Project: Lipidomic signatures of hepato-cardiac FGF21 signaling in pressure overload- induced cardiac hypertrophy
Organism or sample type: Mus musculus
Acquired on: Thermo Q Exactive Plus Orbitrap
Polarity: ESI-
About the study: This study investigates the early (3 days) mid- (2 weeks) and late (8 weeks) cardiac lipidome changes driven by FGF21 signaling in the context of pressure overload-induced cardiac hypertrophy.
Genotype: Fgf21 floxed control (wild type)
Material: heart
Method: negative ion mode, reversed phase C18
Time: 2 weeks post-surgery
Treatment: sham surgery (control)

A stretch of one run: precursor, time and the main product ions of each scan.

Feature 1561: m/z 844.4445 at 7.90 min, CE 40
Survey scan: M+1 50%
strong (>30%): 78.9575 177.8967 194.8995 844.4496
medium (5-30%): 97.9297 113.9247 139.9647 239.2388 283.2640 284.2532 375.2326 419.2562 500.2071 634.0724 648.2136 784.3968 826.4240 840.4177

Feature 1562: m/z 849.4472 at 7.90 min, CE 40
strong (>30%): 78.9575
medium (5-30%): 152.9946 196.8941 197.8947 198.8938 240.2429 283.2652 297.2816 298.2846 327.2331 328.2379 433.2720 434.2782 504.2108 762.5177 789.4047 831.4309 849.4435

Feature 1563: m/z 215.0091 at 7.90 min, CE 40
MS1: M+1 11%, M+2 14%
strong (>30%): 215.0101
medium (5-30%): 144.0081 166.9918 194.9872
weak (<5%): 59.0123 116.9944 122.0403 128.9946 131.0109 175.0011 195.0053 200.8710

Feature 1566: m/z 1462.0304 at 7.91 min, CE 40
strong (>30%): 255.2334 279.2326 327.2333 714.5094 715.5115 746.5156 747.5186
medium (5-30%): 140.0104 196.0372 256.2368 280.2356 283.2430 284.2433 328.2378 436.2822 437.2885 714.6276
weak (<5%): 1425.1993

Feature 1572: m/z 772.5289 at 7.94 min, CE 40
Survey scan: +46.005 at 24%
strong (>30%): 78.9576 283.2431 327.2339 772.5328
medium (5-30%): 60.9425 126.1077 140.0097 229.1989 329.2492 462.2985 508.3388 513.9630 566.3510 610.2219

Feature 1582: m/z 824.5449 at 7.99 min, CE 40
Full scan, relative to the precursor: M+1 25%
strong (>30%): 283.2642 303.2320 824.5414
medium (5-30%): 73.9315 78.9576 118.8676 152.9948 482.9237 679.2566

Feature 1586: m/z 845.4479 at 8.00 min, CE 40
strong (>30%): 78.9575 177.8970 194.8996 845.4528
medium (5-30%): 74.0925 84.8700 97.9297 113.9249 139.9641 173.0626 214.8886 500.2100 501.2076 513.4885 785.4041 827.4374

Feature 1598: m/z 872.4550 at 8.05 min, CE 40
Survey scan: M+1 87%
strong (>30%): 78.9575 179.8913 196.8942 872.4550
medium (5-30%): 99.9243 114.9481 115.9193 141.9594 180.8993 265.2540 401.2480 528.2186 546.2299 812.4096 854.4489
weak (<5%): 62.9624 116.9270 770.5159

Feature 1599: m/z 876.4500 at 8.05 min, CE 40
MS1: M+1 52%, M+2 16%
strong (>30%): 78.9575 196.8943 269.2480 876.4539
medium (5-30%): 69.9681 99.9243 114.9479 115.9196 116.9272 141.9592 152.9948 179.8918 180.8997 327.2350 405.2403 532.2147 816.4127 858.4427

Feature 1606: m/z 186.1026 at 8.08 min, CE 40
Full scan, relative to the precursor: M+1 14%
strong (>30%): 186.1027
medium (5-30%): 99.9242 145.0758 170.0713
weak (<5%): 75.9320 110.1019 142.8967

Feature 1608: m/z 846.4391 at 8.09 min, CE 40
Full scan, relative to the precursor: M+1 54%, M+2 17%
strong (>30%): 78.9575 179.8912 196.8943 502.2036 846.4407
medium (5-30%): 99.9243 114.9479 115.9192 116.9271 141.9592 180.8988 239.2382 375.2311 520.2145 744.5037 786.3968 828.4261
weak (<5%): 459.1609

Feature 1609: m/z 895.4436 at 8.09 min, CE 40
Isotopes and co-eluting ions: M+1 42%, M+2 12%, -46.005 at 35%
strong (>30%): 78.9575 539.2066
medium (5-30%): 139.9071 170.8885 187.8928 188.0148 226.2097 264.9465 363.1683 383.3130 436.2877 491.1780 495.2190 496.7267 511.2126 522.8170 611.6845 803.4359

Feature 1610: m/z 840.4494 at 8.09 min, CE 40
strong (>30%): 78.9575 269.2487 303.2328 780.5556
medium (5-30%): 99.9243 152.9940 168.0419 179.8905 196.8934 279.2328 281.2470 494.3249 780.4081 840.4496
weak (<5%): 59.0123 115.9189 259.2439 772.5281

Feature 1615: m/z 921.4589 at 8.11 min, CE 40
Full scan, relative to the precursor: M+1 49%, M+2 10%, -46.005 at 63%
strong (>30%): 78.9575 565.2219
medium (5-30%): 119.9842 140.0100 180.8981 187.8918 260.9377 353.7155 462.2971 521.2314 535.2095 537.2281 553.2164 829.4551

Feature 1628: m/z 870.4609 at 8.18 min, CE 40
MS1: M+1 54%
strong (>30%): 78.9575 97.9300 194.8999 870.4665
medium (5-30%): 96.9587 113.9247 139.9649 177.8972 178.9040 231.9830 265.2537 460.5177 507.3218 526.2249 639.8086 733.0105 810.4169 852.4521

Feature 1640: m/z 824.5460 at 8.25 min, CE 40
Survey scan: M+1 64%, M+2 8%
strong (>30%): 283.2642 303.2331 824.5477
medium (5-30%): 78.9575 108.0743 152.9948 538.3199 682.2903 729.6612 788.9803
weak (<5%): 63.9415 77.8868

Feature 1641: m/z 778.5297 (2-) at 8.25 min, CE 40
strong (>30%): 303.2323 778.5325
medium (5-30%): 255.2332 269.2487 270.2516 271.2548 281.2483 283.2424 284.2460 327.2352 328.2383 329.2399 718.5460
weak (<5%): 115.3457 140.0104 169.6896 199.3225 203.7365

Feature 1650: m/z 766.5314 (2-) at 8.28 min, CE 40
strong (>30%): 302.2209 766.5331
medium (5-30%): 140.0104 283.2635 284.2683 285.2716 301.2172 303.2259
weak (<5%): 115.3076 116.0544 117.0092 258.2287 304.2377 307.2707 350.5226 394.9675 431.3494 435.6773

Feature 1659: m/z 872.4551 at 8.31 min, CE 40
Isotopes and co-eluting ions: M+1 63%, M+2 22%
strong (>30%): 78.9575 179.8913 196.8944 872.4521
medium (5-30%): 99.9244 114.9478 115.9196 116.9272 141.9590 180.8996 265.2539 401.2483 528.2195 546.2330 812.4111 854.4498
weak (<5%): 69.9670 770.5079

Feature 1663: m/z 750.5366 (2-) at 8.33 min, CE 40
strong (>30%): 750.5374
medium (5-30%): 284.2471 327.2343 328.2370 329.2392 439.3017
weak (<5%): 135.5831 140.0107 283.2448 285.2509 299.2741 327.2676 379.2523 421.2920 438.2979 440.3043 464.1074 1199.9902

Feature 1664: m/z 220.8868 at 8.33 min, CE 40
strong (>30%): 98.9475 154.9915
medium (5-30%): 94.9923 104.9943 116.9947 132.9899 137.0009 152.9953 177.0339 180.9908 181.0070 200.9969
weak (<5%): 192.9902

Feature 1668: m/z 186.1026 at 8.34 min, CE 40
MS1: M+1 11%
strong (>30%): 186.1028
medium (5-30%): 170.0713
weak (<5%): 92.9947 99.9237 115.9186 142.8972 145.0759 158.8922 166.9915

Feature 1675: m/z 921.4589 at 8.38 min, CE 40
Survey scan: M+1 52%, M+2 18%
strong (>30%): 78.9575 565.2219
medium (5-30%): 139.9061 170.8891 179.8899 187.8925 214.9389 270.9679 293.0624 456.4268 462.2999 472.1509 517.1973 519.2181 521.2321 535.2100 537.2277 829.4534

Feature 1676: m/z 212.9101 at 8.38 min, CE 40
strong (>30%): 118.9229
medium (5-30%): 164.9956 192.9901 212.9105
weak (<5%): 63.0723 68.9941 86.0452 112.9838 116.9944 142.9932 144.9893 152.9947 173.0009 193.0074 197.9910

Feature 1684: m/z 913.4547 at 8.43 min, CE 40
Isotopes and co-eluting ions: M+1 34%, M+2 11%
strong (>30%): 78.9575
medium (5-30%): 131.1578 196.0382 283.2652 358.3508 377.9408 393.9526 583.2359 628.7206 632.1848 683.0475 821.4478 901.9865

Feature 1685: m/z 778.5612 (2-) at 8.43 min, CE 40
strong (>30%): 255.2331 718.5412
medium (5-30%): 329.2484
weak (<5%): 123.3077 168.0415 269.2500 303.2300 327.2339 466.3321 480.3116 529.9268 556.8875 718.6639 910.2576 1129.6373 1386.6844

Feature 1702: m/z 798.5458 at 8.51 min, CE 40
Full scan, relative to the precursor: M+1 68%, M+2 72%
strong (>30%): 78.9573 327.2334 798.5471
medium (5-30%): 57.0643 59.0121 88.0413 120.1384 143.0959 283.2422 447.7121 488.3159 595.9932 640.5939 751.8104

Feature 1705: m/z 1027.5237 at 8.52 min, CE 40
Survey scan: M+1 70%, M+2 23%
strong (>30%): 90.9223 90.9320 91.9299 107.9248 149.9355 193.9261
medium (5-30%): 76.9157 89.9243 93.9453 109.9405 146.9219 192.9269 263.3034 271.8662 329.9729 516.0128 609.5795 671.3859

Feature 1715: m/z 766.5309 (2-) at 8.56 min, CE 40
strong (>30%): 279.2325 307.2640 766.5362
medium (5-30%): 140.0102 196.0369 255.2330 256.2363 329.2485 330.2524 331.2558
weak (<5%): 257.2404 283.2606 284.2675 285.2598 286.2610 302.2191 476.2749 1103.3193

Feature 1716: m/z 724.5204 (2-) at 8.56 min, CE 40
strong (>30%): 303.2327 304.2363 724.5210
medium (5-30%): 140.0103 305.2394 437.2864 438.2885
weak (<5%): 196.0364 239.2375 240.2409 259.2425 260.2469 340.1504 419.2756 432.7103 436.2849 669.6089 817.6573

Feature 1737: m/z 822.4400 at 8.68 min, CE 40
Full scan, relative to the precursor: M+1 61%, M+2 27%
strong (>30%): 78.9575 99.9243 196.8940 762.3934 804.4316 822.4458
medium (5-30%): 98.9474 140.0649 141.9585 179.8919 239.2378 306.2601

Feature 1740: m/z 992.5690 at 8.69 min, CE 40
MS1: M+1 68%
strong (>30%): 115.9193
medium (5-30%): 158.9745
weak (<5%): 77.0460 90.9942 99.9241 116.9271 297.0836 358.2506 430.7279 462.9731 599.8052 666.4613 874.1048 951.0025

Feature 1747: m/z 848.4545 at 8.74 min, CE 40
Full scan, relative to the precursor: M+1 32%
strong (>30%): 78.9575 99.9244 196.8942 848.4508
medium (5-30%): 59.0552 71.0165 115.9194 179.8915 181.8376 239.2389 740.4394 788.4212 830.4486

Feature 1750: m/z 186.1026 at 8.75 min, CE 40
strong (>30%): 186.1026
medium (5-30%): 116.9942 158.8914 170.0715
weak (<5%): 97.9294

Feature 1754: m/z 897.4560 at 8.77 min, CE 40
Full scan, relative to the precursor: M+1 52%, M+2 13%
strong (>30%): 78.9574 539.2098
medium (5-30%): 139.9070 203.1364 345.8138 423.8758 495.2152 511.2122 805.4470 822.1472

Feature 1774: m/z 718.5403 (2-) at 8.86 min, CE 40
strong (>30%): 255.2331 718.5413
weak (<5%): 168.0423 224.0685 480.3098

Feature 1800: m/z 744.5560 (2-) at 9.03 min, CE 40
strong (>30%): 255.2332 281.2482 744.5569
weak (<5%): 168.0421 224.0689 480.3093

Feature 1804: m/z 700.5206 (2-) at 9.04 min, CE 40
strong (>30%): 279.2323 280.2361 281.2389 700.5213
medium (5-30%): 437.2874
weak (<5%): 140.0103 196.0370 240.2413 255.2338 307.0741 419.2784 438.2878 531.9075 580.2882 602.2951 1184.2588 1193.0432 1378.3990

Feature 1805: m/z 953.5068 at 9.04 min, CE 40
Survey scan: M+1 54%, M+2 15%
strong (>30%): 90.9320 91.9299 149.9359 193.9266
medium (5-30%): 89.9241 90.9222 93.9454 107.9249 108.9326 109.9405 179.1888 192.9279 804.3541 852.0826

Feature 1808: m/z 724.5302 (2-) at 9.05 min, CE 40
strong (>30%): 303.2326 724.5292
medium (5-30%): 140.0106 279.2332 304.2353 420.2918 438.2989
weak (<5%): 110.6111 138.2605 149.6879 259.2451 656.9538 887.8139 1074.2904 1330.1074

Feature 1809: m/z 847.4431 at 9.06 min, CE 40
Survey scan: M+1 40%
strong (>30%): 78.9576 539.2065
medium (5-30%): 107.9097 170.8879 187.8922 220.8673 224.9214 332.9407 475.1820 493.2010 495.2123 511.2123 755.4323

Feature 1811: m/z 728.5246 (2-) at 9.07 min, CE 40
strong (>30%): 269.2487 279.2326 728.5258
medium (5-30%): 140.0111
weak (<5%): 109.0824 142.5578 186.6251 251.3485 266.0041 429.1051 466.2928 468.5819 512.9207 562.3152 576.3204 710.8765 842.3988 1142.1769

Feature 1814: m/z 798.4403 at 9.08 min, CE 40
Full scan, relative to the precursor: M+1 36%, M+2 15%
strong (>30%): 78.9574 99.9243 115.9194 196.8944 798.4376
medium (5-30%): 115.0933 179.8911 239.2375 279.2324 399.2150 627.0883

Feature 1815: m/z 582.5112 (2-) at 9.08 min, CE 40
strong (>30%): 536.5045
medium (5-30%): 83.8268 108.1963 129.1455 142.4019 237.2233 240.1844 280.2647 353.0574

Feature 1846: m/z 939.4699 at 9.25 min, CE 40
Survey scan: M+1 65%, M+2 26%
strong (>30%): 78.9576 583.2319
medium (5-30%): 90.0266 108.0102 196.0379 252.9566 270.9654 283.2640 341.9000 386.4702 480.3100 481.3093 539.2426 555.2391 847.4635

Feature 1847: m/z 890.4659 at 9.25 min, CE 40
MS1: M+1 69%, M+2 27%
strong (>30%): 78.9575 99.9243 196.8941 890.4631
medium (5-30%): 114.9475 115.9192 141.9587 152.9939 179.8915 272.9584 283.2636 387.2936 546.2258 578.4816 786.4221 826.1632 830.4207 872.4664

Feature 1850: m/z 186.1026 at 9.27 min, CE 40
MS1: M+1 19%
strong (>30%): 186.1028
medium (5-30%): 116.9941 145.0759 170.0714
weak (<5%): 79.9147 107.1215 142.8976

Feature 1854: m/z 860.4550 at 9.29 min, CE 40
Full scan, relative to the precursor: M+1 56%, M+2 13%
strong (>30%): 78.9575 99.9244 179.8913 196.8943 860.4644
medium (5-30%): 115.9194 349.9430 428.7399 454.1558 516.2184 527.7260 696.5880 800.4189

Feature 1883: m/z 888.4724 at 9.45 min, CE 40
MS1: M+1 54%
strong (>30%): 78.9574 194.8999
medium (5-30%): 97.9298 113.9250 135.0863 152.9953 155.9567 177.8973 178.9052 221.2248 283.2647 320.1112 505.1511 527.8159 544.2361 647.3818 870.4580 888.4711

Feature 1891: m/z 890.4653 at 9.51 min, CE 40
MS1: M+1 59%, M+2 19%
strong (>30%): 78.9575 99.9244 179.8914 196.8943 283.2643 890.4647
medium (5-30%): 98.9480 114.9480 115.9194 116.9273 141.9591 152.9946 180.8987 196.0371 546.2303 564.2415 830.4227 872.4561

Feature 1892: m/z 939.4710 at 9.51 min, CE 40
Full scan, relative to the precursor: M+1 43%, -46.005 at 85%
strong (>30%): 78.9575 583.2342
medium (5-30%): 115.0158 140.0355 182.0219 194.0226 196.0375 283.2640 284.2672 343.1423 367.1322 459.3251 476.5420 480.3065 539.2397 555.2379 772.8643 847.4610

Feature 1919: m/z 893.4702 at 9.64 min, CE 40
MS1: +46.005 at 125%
strong (>30%): 78.9575 893.4725
medium (5-30%): 179.8910 196.8939 205.0281 297.2803 298.2817 327.2333 328.2372 511.0594 696.6020 833.4366 833.5915 875.4620 877.4526 890.4210

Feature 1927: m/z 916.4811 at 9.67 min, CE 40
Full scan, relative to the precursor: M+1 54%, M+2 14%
strong (>30%): 78.9575 99.9241 179.8918 196.8945 309.2806 898.4767 916.4863
medium (5-30%): 464.7695 856.2458

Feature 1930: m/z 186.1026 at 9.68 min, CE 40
strong (>30%): 186.1027
medium (5-30%): 99.9243 145.0759 170.0721
weak (<5%): 65.9532 77.8988 116.9949 135.0004 166.9912

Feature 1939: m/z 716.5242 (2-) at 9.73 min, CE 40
strong (>30%): 255.2332 281.2482 716.5251
medium (5-30%): 140.0103
weak (<5%): 115.4181 119.3619 160.6726 196.0372 452.2762 565.5836 731.8715 876.3310

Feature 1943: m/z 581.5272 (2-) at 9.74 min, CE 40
strong (>30%): 111.5144 119.7095 152.1171 297.2932 313.0659 327.7871 453.7943 465.9884 535.5299 717.4801 1075.6663

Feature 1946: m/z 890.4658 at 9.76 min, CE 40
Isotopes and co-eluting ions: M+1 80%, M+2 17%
strong (>30%): 78.9574 196.8951 283.2655 890.4556
medium (5-30%): 98.9478 99.9242 114.9484 141.9590 152.9949 179.8918 318.1937 358.9260 407.1743 460.9358 546.2325 689.9886 830.4324 872.4512

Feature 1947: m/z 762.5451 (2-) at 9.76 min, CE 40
strong (>30%): 327.2337 329.2490 762.5462
medium (5-30%): 140.0104 255.2337 283.2416 450.3007 452.3133 702.5435
weak (<5%): 119.8560 156.9886 162.1318 253.2518 326.8090 545.6746 1038.0964 1129.9666 1416.4138

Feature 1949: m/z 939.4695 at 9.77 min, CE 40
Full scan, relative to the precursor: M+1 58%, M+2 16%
strong (>30%): 78.9575 583.2369
medium (5-30%): 69.9904 113.0830 122.0005 135.8797 196.0379 270.9694 283.2652 287.1975 288.9806 366.8973 480.3113 539.2432 555.2401 627.2068 847.4599 908.5115

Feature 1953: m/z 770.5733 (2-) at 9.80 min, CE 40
strong (>30%): 279.2324 283.2639 770.5723
weak (<5%): 168.0420 224.0688 508.3413
